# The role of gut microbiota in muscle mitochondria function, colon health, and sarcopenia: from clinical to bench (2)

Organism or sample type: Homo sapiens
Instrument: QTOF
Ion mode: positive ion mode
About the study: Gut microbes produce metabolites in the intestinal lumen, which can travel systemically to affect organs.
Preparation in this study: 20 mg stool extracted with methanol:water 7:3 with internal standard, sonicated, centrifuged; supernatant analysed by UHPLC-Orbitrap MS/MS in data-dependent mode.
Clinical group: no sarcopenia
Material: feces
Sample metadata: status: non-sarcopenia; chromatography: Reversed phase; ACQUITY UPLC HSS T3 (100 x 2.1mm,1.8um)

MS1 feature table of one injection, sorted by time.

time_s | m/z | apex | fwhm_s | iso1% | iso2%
109 | 369.111 | 5.7e2 | 2 | - | -
109 | 248.077 | 4.8e2 | 2 | - | -
109 | 159.970 | 2.9e2 | 3 | - | -
110 | 79.055 | 1.4e3 | 4 | - | -
110 | 462.232 | 5.8e2 | 3 | - | -
110 | 105.045 | 5.6e2 | 4 | - | -
110 | 298.117 | 6.0e2 | 4 | - | -
110 | 275.159 | 4.5e2 | 2 | - | -
110 | 246.037 | 4.3e2 | 3 | - | -
110 | 280.026 | 4.0e2 | 3 | - | -
110 | 780.296 | 3.0e2 | 2 | - | -
111 | 150.092 | 1.4e3 | 5 | - | -
111 | 246.145 | 1.2e3 | 5 | - | -
111 | 354.047 | 9.6e2 | 23 | - | -
111 | 71.953 | 5.7e2 | 104 | - | -
111 | 143.071 | 5.4e2 | 11 | - | -
111 | 282.131 | 5.3e2 | 5 | - | -
111 | 228.124 | 4.8e2 | 2 | - | -
111 | 113.060 | 4.0e2 | 18 | - | -
111 | 393.172 | 3.7e2 | 7 | - | -
111 | 354.155 | 3.6e2 | 2 | - | -
112 | 178.123 | 1.6e3 | 9 | - | -
112 | 351.155 | 9.4e2 | 4 | - | -
112 | 258.218 | 8.9e2 | 3 | - | -
112 | 335.110 | 5.7e2 | 9 | - | -
112 | 197.128 | 4.3e2 | 12 | - | -
112 | 285.145 | 4.0e2 | 5 | - | -
112 | 115.952 | 4.0e2 | 8 | - | -
112 | 300.144 | 3.8e2 | 3 | - | -
112 | 352.154 | 2.6e2 | 2 | - | -
112 | 254.102 | 5.9e2 | 6 | - | -
112 | 314.180 | 5.2e2 | 4 | - | -
112 | 250.144 | 4.8e2 | 14 | - | -
112 | 176.071 | 4.5e2 | 7 | - | -
112 | 198.113 | 4.5e2 | 3 | - | -
112 | 236.101 | 4.3e2 | 10 | - | -
112 | 278.139 | 3.6e2 | 2 | - | -
112 | 253.154 | 3.4e2 | 7 | - | -
112 | 376.028 | 3.1e2 | 11 | - | -
112 | 97.029 | 2.9e2 | 3 | - | -
113 | 81.033 | 9.9e2 | 4 | - | -
113 | 263.096 | 9.5e2 | 4 | - | -
113 | 341.065 | 9.4e2 | 3 | - | -
113 | 164.997 | 8.4e2 | 4 | - | -
113 | 213.098 | 7.8e2 | 4 | - | -
113 | 110.035 | 5.9e2 | 3 | - | -
113 | 134.060 | 5.7e2 | 6 | - | -
113 | 110.061 | 4.7e2 | 20 | - | -
113 | 110.024 | 4.5e2 | 3 | - | -
113 | 164.107 | 4.3e2 | 11 | - | -
113 | 188.128 | 3.9e2 | 3 | - | -
113 | 278.186 | 3.9e2 | 2 | - | -
113 | 316.223 | 3.8e2 | 2 | - | -
113 | 185.102 | 3.6e2 | 2 | - | -
113 | 117.055 | 7.9e2 | 4 | - | -
113 | 356.031 | 5.9e2 | 2 | - | -
113 | 243.097 | 4.1e2 | 2 | - | -
113 | 217.038 | 4.1e2 | 22 | - | -
113 | 141.026 | 3.9e2 | 2 | - | -
113 | 253.116 | 2.8e2 | 2 | - | -
114 | 169.097 | 7.2e2 | 3 | - | -
114 | 190.123 | 5.4e2 | 4 | - | -
114 | 387.125 | 3.9e2 | 3 | - | -
114 | 189.992 | 3.7e2 | 8 | - | -
114 | 347.132 | 3.0e2 | 2 | - | -
114 | 280.117 | 2.7e2 | 3 | - | -
114 | 256.112 | 1.4e3 | 5 | - | -
114 | 204.102 | 1.4e3 | 6 | - | -
114 | 400.146 | 1.0e3 | 3 | - | -
114 | 261.144 | 9.0e2 | 4 | - | -
114 | 243.134 | 8.5e2 | 7 | - | -
114 | 154.050 | 8.3e2 | 6 | - | -
114 | 227.102 | 5.0e2 | 4 | - | -
114 | 369.115 | 4.1e2 | 2 | - | -
114 | 203.059 | 3.8e2 | 2 | - | -
114 | 299.160 | 3.7e2 | 5 | - | -
114 | 192.962 | 3.5e2 | 10 | - | -
115 | 249.125 | 8.5e2 | 5 | - | -
115 | 209.101 | 6.6e2 | 4 | - | -
115 | 370.150 | 6.1e2 | 4 | - | -
115 | 190.988 | 4.2e2 | 10 | - | -
115 | 224.092 | 4.0e2 | 4 | - | -
115 | 139.075 | 3.8e2 | 9 | - | -
115 | 136.075 | 3.5e2 | 3 | - | -
115 | 87.925 | 3.3e2 | 16 | - | -
115 | 267.135 | 3.3e2 | 5 | - | -
115 | 239.145 | 3.3e2 | 2 | - | -
115 | 141.006 | 3.1e2 | 5 | - | -
115 | 304.185 | 2.5e2 | 2 | - | -
115 | 238.143 | 9.9e2 | 5 | - | -
115 | 158.937 | 4.9e2 | 58 | - | -
115 | 254.139 | 4.8e2 | 12 | - | -
115 | 222.076 | 4.2e2 | 2 | - | -
115 | 265.115 | 3.4e2 | 21 | - | -
115 | 126.999 | 3.0e2 | 8 | - | -
115 | 251.140 | 2.6e2 | 3 | - | -
116 | 281.150 | 1.2e3 | 6 | - | -
116 | 266.106 | 4.3e2 | 5 | - | -
116 | 142.954 | 3.9e2 | 6 | - | -
116 | 203.091 | 3.2e2 | 9 | - | -
